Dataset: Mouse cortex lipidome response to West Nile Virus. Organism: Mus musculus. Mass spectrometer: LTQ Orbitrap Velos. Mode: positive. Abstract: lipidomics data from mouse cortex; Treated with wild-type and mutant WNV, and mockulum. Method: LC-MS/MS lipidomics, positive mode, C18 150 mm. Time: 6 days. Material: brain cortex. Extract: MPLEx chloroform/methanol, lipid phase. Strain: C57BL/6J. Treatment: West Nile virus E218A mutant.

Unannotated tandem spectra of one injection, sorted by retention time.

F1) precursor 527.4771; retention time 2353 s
strong (>30%): 510.3443 509.3569
medium (5-30%): 519.0829 469.3517 464.4970 453.3937 437.4753 386.3291 298.0049 282.8672

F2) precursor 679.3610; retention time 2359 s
strong (>30%): 662.3792 661.5778 636.4412 634.2849 422.3648
medium (5-30%): 561.2163 559.0137 507.3484 377.3245 225.2380

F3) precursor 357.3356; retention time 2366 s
strong (>30%): 339.2128 269.0658 245.1887
medium (5-30%): 339.9143 307.1649 296.9516 267.3315 227.1329 151.0138 115.0586

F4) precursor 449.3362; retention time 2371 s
strong (>30%): 432.2910 431.4017
medium (5-30%): 430.2776 404.4610 393.1831 389.0381 365.1873 357.4057 319.3893 155.0551

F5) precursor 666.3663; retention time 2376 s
strong (>30%): 621.3097 509.1850
medium (5-30%): 565.2466 453.1219 433.1532 335.1765 279.1141 271.2049
weak (<5%): 223.0517 215.1427

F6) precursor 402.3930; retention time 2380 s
strong (>30%): 385.3632 384.3551 357.2653 339.2315 283.3105
medium (5-30%): 360.3654 317.0138 285.2720 246.2639 177.0250

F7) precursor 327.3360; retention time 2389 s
strong (>30%): 98.9841
medium (5-30%): 233.0358 174.9916 164.9180 153.0686
weak (<5%): 189.2182 157.1441 147.9677

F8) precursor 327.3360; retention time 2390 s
strong (>30%): 251.0574
medium (5-30%): 309.2764 299.3653 281.3131 267.2376 263.2553 175.0771
weak (<5%): 268.9919 268.2448 227.1800

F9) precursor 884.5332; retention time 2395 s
strong (>30%): 797.5430 699.6062
medium (5-30%): 866.6069 796.6810 698.5392 697.5709 624.6235
weak (<5%): 827.1500 798.4662 623.8474

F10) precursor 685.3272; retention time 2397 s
strong (>30%): 430.1078 429.2120
medium (5-30%): 667.5906 587.5658 586.7640 356.1388 355.1695 342.0573 341.0408 267.0919

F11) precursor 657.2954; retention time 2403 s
strong (>30%): 640.1313 622.3754
medium (5-30%): 638.8455 594.5394 583.5709 559.6265 554.2770 292.0857 274.1962
weak (<5%): 587.7128

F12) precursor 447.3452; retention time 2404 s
strong (>30%): 430.3569 429.3134 307.2416 289.1330 141.0503
medium (5-30%): 431.1793 419.5153 363.2130 305.2043 293.2541

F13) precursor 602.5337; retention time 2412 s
strong (>30%): 557.4633 539.4722
medium (5-30%): 584.5405 558.1772 517.1652
weak (<5%): 585.5845 573.2632 560.9046 445.3476 282.1722

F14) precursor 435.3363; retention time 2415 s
strong (>30%): 324.8568 322.8778 321.0069
medium (5-30%): 418.2852 417.2903 323.9847 210.9382 171.1076 127.1440
weak (<5%): 212.9433

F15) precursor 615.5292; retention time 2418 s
strong (>30%): 615.5331
medium (5-30%): 607.1462 597.5979 572.4526 555.4945 552.5656 541.5542 530.0668 499.1053 358.1258

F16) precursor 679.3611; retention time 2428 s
strong (>30%): 662.4982 661.6079 621.4866 603.3871
medium (5-30%): 649.4185 636.6936 619.3596 566.4855 521.2978 373.4529

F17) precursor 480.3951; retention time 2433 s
strong (>30%): 480.4007
medium (5-30%): 174.1483
weak (<5%): 450.9095 261.1758 210.8188 196.1300 175.1517 156.1380 128.9534 113.0937

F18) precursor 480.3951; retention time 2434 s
strong (>30%): 435.3429
medium (5-30%): 463.4865 434.4970
weak (<5%): 462.4283 433.7242 270.3358 174.2231

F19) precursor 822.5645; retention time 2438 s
strong (>30%): 804.6326
medium (5-30%): 779.4352 766.5535 763.6141 681.7076 604.3192 586.5040 496.3987 382.2090 184.0622

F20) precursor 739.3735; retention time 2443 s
strong (>30%): 721.5251 720.6156 693.9052 641.6409 598.5629 597.5641 376.3290 375.3235
medium (5-30%): 694.6307 364.2282

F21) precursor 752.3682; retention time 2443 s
strong (>30%): 184.0727
medium (5-30%): 389.3035
weak (<5%): 517.8939 400.6953 342.6645 341.3079 327.9966 128.9528 100.0598 95.0851

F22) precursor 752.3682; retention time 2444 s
strong (>30%): 733.7761 693.9196 654.6514 653.6250 611.5557 610.6503 392.3258 184.0406
medium (5-30%): 734.6462 706.5094

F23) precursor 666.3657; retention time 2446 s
strong (>30%): 621.3090 509.1839
medium (5-30%): 565.2461 453.1213 433.1522 335.1763 279.1133 271.2049
weak (<5%): 296.2939 223.0514

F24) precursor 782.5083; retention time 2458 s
strong (>30%): 346.1751 260.1637 219.1736 184.0728
medium (5-30%): 303.1693
weak (<5%): 599.5002 234.1848 203.1423 146.9815

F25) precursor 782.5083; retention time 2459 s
strong (>30%): 564.3328 346.1625
medium (5-30%): 723.5597 641.5181 303.1342 260.1019 219.1468
weak (<5%): 782.5072 764.6405 183.9748

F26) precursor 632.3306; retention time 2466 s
strong (>30%): 589.3104 576.2859 573.5558 572.4753
medium (5-30%): 614.6970 613.6270 599.5796 545.0074 520.1174 484.4186

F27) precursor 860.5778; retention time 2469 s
strong (>30%): 773.5468 675.6061
medium (5-30%): 842.5474 797.8113 762.3234 722.6259 674.5223 673.5254 653.7877 208.0432

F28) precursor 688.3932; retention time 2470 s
strong (>30%): 679.0562 670.3649 614.0261 603.2722 513.2943 503.3193 433.2341 431.2500 342.9926 184.1304

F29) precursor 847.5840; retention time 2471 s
strong (>30%): 829.5892 804.4918 788.6298 770.5453 724.7144 706.8770 662.6706 648.5444 634.4028 552.3816

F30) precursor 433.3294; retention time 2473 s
strong (>30%): 289.1164 275.1693 141.1057 127.1075
medium (5-30%): 322.9429 320.8915 307.2507 293.1341 99.1181 85.1165

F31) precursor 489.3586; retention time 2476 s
strong (>30%): 472.3680 471.3862 350.3625
medium (5-30%): 473.3839 406.2852 388.2887 208.0287
weak (<5%): 407.2878 351.4137 206.0297

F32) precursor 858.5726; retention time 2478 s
strong (>30%): 673.5149 207.9974
medium (5-30%): 771.4808 651.5323 184.0731 120.9658
weak (<5%): 121.1001 110.0208 95.0855 91.0539

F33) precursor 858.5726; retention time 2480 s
strong (>30%): 771.5494 673.5734
medium (5-30%): 760.5863 651.6355 207.9362
weak (<5%): 840.6426 800.6385 691.6389 671.6385 509.3558

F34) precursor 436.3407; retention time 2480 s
strong (>30%): 172.1691 98.9840
medium (5-30%): 251.0433 212.9462 210.9496 171.1487 155.1245 154.1222 149.0234 128.9540

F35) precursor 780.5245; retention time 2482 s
strong (>30%): 762.6193 720.6613 639.6522
medium (5-30%): 738.4331 735.6604 721.4597 675.7152 543.1067 522.5829 184.0506

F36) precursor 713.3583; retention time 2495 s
strong (>30%): 650.4342
medium (5-30%): 696.4125 695.5886 657.1843 652.6666 649.6738 624.4608 615.5322 614.7928 592.7714

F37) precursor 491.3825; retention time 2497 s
strong (>30%): 474.3558 473.3662 446.3598 350.4080
medium (5-30%): 445.2219 408.3626 390.3260 210.1428
weak (<5%): 482.8096 475.0100

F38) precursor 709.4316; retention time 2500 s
strong (>30%): 691.6482 690.5718 679.0635 663.5256 615.1583 611.6080 598.5179 589.5952 528.6217 262.3149

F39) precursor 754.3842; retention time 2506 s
strong (>30%): 736.4144 711.0947 695.4575 656.6625 655.6274 613.6693 612.5503
medium (5-30%): 725.5662 709.8903 364.3279

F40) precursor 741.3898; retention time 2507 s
strong (>30%): 681.5160 678.3121 677.6802
medium (5-30%): 723.5292 698.4822 679.2593 659.4299 643.6212 600.5262 599.5417

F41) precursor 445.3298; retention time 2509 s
strong (>30%): 445.3349 428.3069 149.0229
medium (5-30%): 362.2593 359.0266 341.0167 335.7413 206.0728 149.0436 139.1477

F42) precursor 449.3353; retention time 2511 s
strong (>30%): 432.3612 431.5284 393.2137 389.3066
medium (5-30%): 404.3857 395.4242 347.0464 309.0786 308.3701 290.1638

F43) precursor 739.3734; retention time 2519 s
strong (>30%): 721.6095 694.4661 680.5261 641.6289 598.5845
medium (5-30%): 722.7010 695.5176 693.6123 597.5612 375.3029

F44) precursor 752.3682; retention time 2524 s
strong (>30%): 654.6711 653.7190 611.5985 184.0088
medium (5-30%): 733.5719 692.7098 665.4095 619.4528 497.4511 496.3832

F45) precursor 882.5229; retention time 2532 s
strong (>30%): 795.5676 697.6189
medium (5-30%): 784.7529
weak (<5%): 864.6686 796.8116 794.8069 696.6592 695.6335 664.5342 623.5223

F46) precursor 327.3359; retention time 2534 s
strong (>30%): 251.0459 233.0357 153.0695 98.9841
medium (5-30%): 229.0998 228.0936 215.0261 171.0799 164.9199 152.0613

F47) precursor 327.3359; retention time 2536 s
strong (>30%): 250.9063
medium (5-30%): 309.1973 281.2979 267.1780 263.3272 252.9975 225.0419 215.1348 174.9547
weak (<5%): 285.0374

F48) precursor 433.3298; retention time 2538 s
strong (>30%): 322.8920 320.8839 289.1330 275.0610 141.0699 127.1647
medium (5-30%): 307.0940 293.1616 149.0805 85.1053

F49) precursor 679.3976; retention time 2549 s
strong (>30%): 621.4549
medium (5-30%): 662.7140 661.7585 635.0430 618.7681 597.1099 567.5143 553.3929 547.3119 518.3777

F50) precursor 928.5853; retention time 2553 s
strong (>30%): 286.9898
medium (5-30%): 287.9931
weak (<5%): 766.4456 672.2577 650.2764 623.5029 510.2086 509.2036 305.0003 268.9794

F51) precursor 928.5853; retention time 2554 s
strong (>30%): 623.5112 286.9280
medium (5-30%): 664.5652 663.5634 287.8746
weak (<5%): 910.6035 883.6283 672.3657 671.3496 624.1309

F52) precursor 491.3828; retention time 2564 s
strong (>30%): 491.3799 473.4147 446.2971
medium (5-30%): 474.4571 431.4258
weak (<5%): 463.4615 405.4747 402.9411 305.3422 273.1934

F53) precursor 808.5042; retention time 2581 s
strong (>30%): 667.5436 623.5457
medium (5-30%): 710.5735 184.0036
weak (<5%): 790.6943 721.6364 666.5493 665.7365 624.6534 590.5229

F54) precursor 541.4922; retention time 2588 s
strong (>30%): 524.4391
medium (5-30%): 532.3641 523.4111 496.4141 483.3229 482.2654 478.5045 460.0886 457.0014 411.4521

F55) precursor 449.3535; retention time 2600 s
strong (>30%): 431.3783 309.2501 308.2336 291.2220 290.2424 289.2257 142.0940 141.1476
medium (5-30%): 404.2784 377.4055

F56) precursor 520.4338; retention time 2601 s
strong (>30%): 503.3726 502.5232 475.2804
medium (5-30%): 511.6863 484.9494 459.2433 457.3244 421.4172 420.3949 370.4471

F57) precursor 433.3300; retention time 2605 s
strong (>30%): 98.9840
medium (5-30%): 416.2888 350.2413 210.9495 208.9524 208.0692 149.0229
weak (<5%): 322.9149 320.9181 170.0962

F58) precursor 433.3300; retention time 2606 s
strong (>30%): 322.8804 320.8513
medium (5-30%): 416.2799 350.2257 318.8669 289.1144 275.0909 149.0345 141.0600 127.0352

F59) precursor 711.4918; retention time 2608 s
strong (>30%): 693.4785 548.5181 531.5325 530.6127 528.5862
medium (5-30%): 625.0344 529.6151 404.8875 301.1651 262.2665

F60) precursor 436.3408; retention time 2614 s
strong (>30%): 98.9841
medium (5-30%): 251.0449 212.9467 210.9508 172.1521 171.1490 155.1260 154.1221 149.0231
weak (<5%): 324.2361

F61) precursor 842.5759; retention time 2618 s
strong (>30%): 824.7411 622.5017
medium (5-30%): 806.6210 662.5460 657.6149 624.2053 524.4196 184.0524
weak (<5%): 636.5376 509.2337

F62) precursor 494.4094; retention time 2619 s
strong (>30%): 439.3384 438.3466 406.2689 287.9931

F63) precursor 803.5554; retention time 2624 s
strong (>30%): 786.6055 785.6615 220.1563 219.0915
medium (5-30%): 730.5471 618.4534 562.3284 221.1684 204.1382 184.0041

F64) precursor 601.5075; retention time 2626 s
strong (>30%): 315.2847 314.2821 313.2605
medium (5-30%): 344.2782 270.1846 269.1743
weak (<5%): 343.3087 287.2665 271.2107 203.1126

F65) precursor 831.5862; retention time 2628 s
strong (>30%): 220.1766 219.1738 207.9972
medium (5-30%): 646.4855 447.3397 388.4003 265.0835 221.1795 184.0725 103.1312

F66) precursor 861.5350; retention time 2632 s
strong (>30%): 763.5101 601.5665 600.5911
medium (5-30%): 843.6707 676.5457 599.6077
weak (<5%): 801.8694 731.6340 687.6486 664.5730

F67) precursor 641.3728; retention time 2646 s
strong (>30%): 624.3509 623.3998 578.6095 341.3354 195.0461
medium (5-30%): 596.6496 567.8022 559.5187 395.4800 392.4082

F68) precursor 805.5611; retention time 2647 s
strong (>30%): 787.6565 588.3669 370.2643
medium (5-30%): 788.5502 763.4722 718.5078 241.1068 220.0992 219.1005 183.8615

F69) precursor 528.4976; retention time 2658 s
strong (>30%): 510.3857 456.7354 447.3869
medium (5-30%): 389.1551

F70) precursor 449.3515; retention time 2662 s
strong (>30%): 431.4467 309.1652 308.2143 291.1215 290.1818 289.2741 142.1511 141.0414
medium (5-30%): 313.2520 86.1132

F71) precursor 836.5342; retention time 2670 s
strong (>30%): 651.7168
medium (5-30%): 818.7756 804.5521 800.7957 776.0448 755.6749 738.6940 660.5699 650.9066 649.5424

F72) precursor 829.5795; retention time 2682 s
strong (>30%): 219.0844
medium (5-30%): 811.5487 784.5697 770.6536 742.5099 702.8015 688.7246 203.1143 183.9987
weak (<5%): 731.4819

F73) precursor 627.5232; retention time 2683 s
strong (>30%): 341.3156 340.3109 339.2668
medium (5-30%): 270.2030 269.2109
weak (<5%): 609.8418 345.3902 288.3461 203.1207 149.1526

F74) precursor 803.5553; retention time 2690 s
strong (>30%): 785.6715 765.5916 662.6458 616.4862 437.3463 422.2105 183.9311
medium (5-30%): 760.6735 321.2184 238.9493

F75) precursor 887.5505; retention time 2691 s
strong (>30%): 702.5817 627.6276 626.6040
medium (5-30%): 869.7202 701.7361 700.7286 645.6807 625.6862
weak (<5%): 723.4795 339.2865

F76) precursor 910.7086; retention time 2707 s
strong (>30%): 725.6615 650.5695 649.5985 648.5342
medium (5-30%): 892.6973 668.7186 647.5996 628.6536 285.0729 283.0863

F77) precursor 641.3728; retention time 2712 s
strong (>30%): 623.4482 543.8073 481.5894 439.3859 357.3506 341.4091 314.2676 209.0337
medium (5-30%): 339.3341 183.1154

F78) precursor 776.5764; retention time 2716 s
strong (>30%): 758.7423 631.0347 530.5681
medium (5-30%): 658.5897 631.7861 520.4318 401.0992 315.2619 204.9054
weak (<5%): 533.7155

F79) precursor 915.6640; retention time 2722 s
strong (>30%): 897.8394 469.4108
medium (5-30%): 876.9077 872.8544 855.5211 792.7195 730.5436 683.9159 651.3890 628.8992

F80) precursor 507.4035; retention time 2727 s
strong (>30%): 489.5777
medium (5-30%): 477.2029 471.2965 462.3994 448.3679 417.4677 325.1917 253.0687 251.2687 151.1541

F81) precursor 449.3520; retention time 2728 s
strong (>30%): 291.1437 290.1837 289.3391 142.1153 141.1114
medium (5-30%): 431.3819 309.1922 308.2303 143.1131 100.0904

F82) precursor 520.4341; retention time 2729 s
strong (>30%): 503.4457 502.6807 475.2212
medium (5-30%): 505.1929 457.2536 415.4700 352.3145 283.3271 239.0441 125.0889

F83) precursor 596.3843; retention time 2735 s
strong (>30%): 551.3761
medium (5-30%): 577.6772
weak (<5%): 553.4816 508.8130 495.3504 467.7379 466.5111 211.1108 143.0836

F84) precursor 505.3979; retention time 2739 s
strong (>30%): 487.1347 460.4031
medium (5-30%): 461.2485 459.4165 447.2910 446.3531 398.2915 351.2655 342.3383 252.9427

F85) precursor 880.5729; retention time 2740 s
strong (>30%): 183.9974
medium (5-30%): 793.5967 695.6135 185.9764 185.0216
weak (<5%): 792.7188 708.4503 569.4297 551.3378 550.5058

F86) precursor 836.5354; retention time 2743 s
strong (>30%): 651.7769
medium (5-30%): 818.8160 808.9135 805.0757 749.1493 650.5568 473.4927 454.4044 395.4611 184.1286

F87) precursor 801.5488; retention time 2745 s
strong (>30%): 801.5404
medium (5-30%): 770.9617 747.7520 703.6121 632.2851 618.6202 549.5135 392.3046
weak (<5%): 783.4955 711.3331

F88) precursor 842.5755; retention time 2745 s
strong (>30%): 824.7435 718.5774
medium (5-30%): 825.6729 783.6403 782.6609 657.7577 625.6465 524.6366 417.3765 217.9911

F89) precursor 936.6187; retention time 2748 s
strong (>30%): 919.2009 851.5803 849.5973 817.7537 816.5227
medium (5-30%): 920.6051 901.6404 897.8625 878.6440 439.8335

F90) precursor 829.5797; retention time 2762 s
strong (>30%): 770.6499 742.5708 673.6251
medium (5-30%): 811.6595 786.6670 769.7521 688.6937 651.6664 219.2090
weak (<5%): 222.1313

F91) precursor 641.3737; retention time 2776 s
strong (>30%): 623.3969 582.0793 541.3351 535.4253 517.5911 453.4619 385.4291 376.0516 343.2504 341.3425

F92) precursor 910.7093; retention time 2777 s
strong (>30%): 725.6595
medium (5-30%): 851.4995 850.6167 828.6467 823.6294 727.4663 650.6783
weak (<5%): 892.4807 812.7528 283.1189

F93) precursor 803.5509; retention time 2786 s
strong (>30%): 785.7131 419.3576 418.4846 386.2456 184.0470
medium (5-30%): 775.7720 536.4208 525.2899 385.3381 383.2602

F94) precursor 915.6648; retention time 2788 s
strong (>30%): 469.3797
medium (5-30%): 897.7429 830.1316 770.6079 761.6161 760.4624 731.5018 700.5370 287.0158
weak (<5%): 830.8191

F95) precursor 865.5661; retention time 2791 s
strong (>30%): 849.0641 847.6737 806.7412 791.5022 783.5443 778.8776 725.9600 680.5164 610.2983 579.5333

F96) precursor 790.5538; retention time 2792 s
strong (>30%): 772.5514 649.5195 399.2693
medium (5-30%): 773.5576 754.6738 747.5553 692.5375 605.7012 463.2963 392.3108

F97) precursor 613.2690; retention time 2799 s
strong (>30%): 327.2415
medium (5-30%): 511.1391 469.2523 359.4454 347.2607 309.3491 287.2126

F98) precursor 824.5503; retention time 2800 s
strong (>30%): 806.6589 765.7013 184.0994
medium (5-30%): 683.6052 665.5376 639.7225 566.5239 504.4155 464.0626 341.3650

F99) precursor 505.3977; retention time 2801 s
strong (>30%): 487.4442 460.3976 459.7213
medium (5-30%): 488.4493 473.3143 461.4790 423.2197 379.2369 347.2508 235.2823

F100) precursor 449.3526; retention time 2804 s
strong (>30%): 291.1552 290.2289 289.1341 142.1678
medium (5-30%): 432.3776 431.3764 404.2126 403.2878 309.2913 143.0710

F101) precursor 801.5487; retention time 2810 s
strong (>30%): 784.5111 783.5482 743.6166 742.5728 660.6245
medium (5-30%): 792.7205 703.3013 464.5690 255.0674 184.0502

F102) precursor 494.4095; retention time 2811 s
strong (>30%): 439.0767 343.2951
medium (5-30%): 477.4387 476.3522 475.5044 407.1984 203.1460 184.1075 177.0137

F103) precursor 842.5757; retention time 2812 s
strong (>30%): 586.2479 198.9742 184.0732
medium (5-30%): 514.2396 510.1948 509.1970 463.2185 415.2167 243.9936 207.9983

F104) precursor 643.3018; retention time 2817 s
strong (>30%): 626.5023 625.5866 621.6960 580.7052 495.4428 393.3425 353.4241 251.3164
medium (5-30%): 611.5247 367.2508

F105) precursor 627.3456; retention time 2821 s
strong (>30%): 341.3186 340.2400
medium (5-30%): 609.6185 345.2390 343.3705 339.2821 269.2864 203.1886 163.1492
weak (<5%): 564.5828

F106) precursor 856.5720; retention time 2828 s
strong (>30%): 671.6046 183.9958
medium (5-30%): 769.4884 758.6018 649.6964 186.0007 184.9946
weak (<5%): 570.4775 569.5499 207.9569

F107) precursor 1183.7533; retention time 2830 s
strong (>30%): 1165.8413 1141.9053 1096.6216 1089.1936 997.6482 927.3007 886.6504 717.3154 534.2902 399.1988

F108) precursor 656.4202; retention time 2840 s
strong (>30%): 555.3018 499.2389
medium (5-30%): 611.3644 443.1763

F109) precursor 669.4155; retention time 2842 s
strong (>30%): 652.7759 650.5085 483.8530 218.1400 215.2605

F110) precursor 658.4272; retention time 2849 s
strong (>30%): 557.3073 501.2447 500.2421
medium (5-30%): 613.3691 556.3044 499.2380
weak (<5%): 612.3656 555.3033 445.1826 444.1789

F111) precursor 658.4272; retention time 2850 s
strong (>30%): 613.4388
medium (5-30%): 639.9200 620.6277 614.7823 612.4103 600.8281 559.5242 459.3515 387.4658
weak (<5%): 485.4609

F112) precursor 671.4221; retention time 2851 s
strong (>30%): 654.5601 653.7915 626.6131 613.4864 612.5213 611.5173 573.4965 551.7297
medium (5-30%): 608.6733 569.8644

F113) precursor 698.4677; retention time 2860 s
strong (>30%): 681.4302 680.6415 639.3824 628.4384 601.8971 577.5575 244.1444 224.0904 197.2443 184.1729

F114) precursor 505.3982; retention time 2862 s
strong (>30%): 443.1626 423.4660 412.9061 357.2372 268.9922 189.7697 108.0445

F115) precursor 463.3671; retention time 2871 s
strong (>30%): 445.4022 351.2171 305.2649 304.2642 295.2289 291.2455 290.1366 156.1702 141.1795 99.0742

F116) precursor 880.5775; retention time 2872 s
strong (>30%): 880.5833 793.5459
medium (5-30%): 695.6268 552.3164 184.0221
weak (<5%): 862.6987 792.5378 782.7533 553.3527 530.3486

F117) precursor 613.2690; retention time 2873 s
strong (>30%): 327.3537
medium (5-30%): 557.2906 447.4595 381.6809 341.4023 283.2439 269.0827 203.0853 194.1661 191.1030

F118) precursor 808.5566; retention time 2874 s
strong (>30%): 667.6874 623.6091 183.9950
medium (5-30%): 790.7747 710.6296 636.4308 630.5783 482.3409 385.4368 341.3022
